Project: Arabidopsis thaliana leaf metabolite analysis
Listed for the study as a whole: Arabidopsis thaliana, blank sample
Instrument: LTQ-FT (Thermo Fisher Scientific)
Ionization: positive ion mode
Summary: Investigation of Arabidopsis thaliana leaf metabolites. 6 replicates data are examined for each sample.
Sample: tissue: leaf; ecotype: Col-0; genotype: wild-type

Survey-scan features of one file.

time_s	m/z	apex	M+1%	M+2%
1885	1140.653	1.1e4	-	-
1885	1101.643	1.1e4	-	-
1886	953.433	1.9e4	-	-
1887	236.184	2.8e4	-	-
1888	609.291	1.3e4	-	-
1889	311.001	1.0e4	-	-
1890	540.612	1.8e4	106	-
1891	311.995	2.5e4	-	-
1892	500.176	3.7e4	-	-
1895	609.264	8.5e3	-	-
1898	306.097	2.4e4	-	-
1899	323.124	2.8e4	-	-
1899	271.188	1.6e4	-	-
1900	538.228	2.1e4	-	-
1900	810.387	1.2e4	-	-
1900	309.004	9.6e3	-	-
1907	696.177	3.9e4	-	-
1912	1443.326	4.4e4	68	-
1912	611.287	1.2e4	-	-
1913	1319.452	3.5e4	71	-
1913	1166.001	2.9e4	-	-
1913	749.123	2.2e4	-	-
1913	1438.288	1.7e4	-	-
1914	545.129	2.5e4	-	-
1914	730.151	1.6e4	-	-
1914	383.113	1.3e4	-	-
1915	525.087	1.7e4	-	-
1916	409.077	2.1e4	-	-
1917	1166.504	1.7e4	-	-
1917	311.001	1.4e4	-	-
1919	540.947	1.2e4	-	-
1921	249.206	2.2e4	-	-
1921	1101.641	9.5e3	-	-
1922	426.161	1.6e4	-	-
1924	1140.654	1.5e4	-	-
1927	379.038	1.8e4	-	-
1928	371.206	1.9e4	-	-
1928	810.387	1.0e4	-	-
1929	1146.753	1.5e4	-	-
1930	376.031	5.8e3	-	-
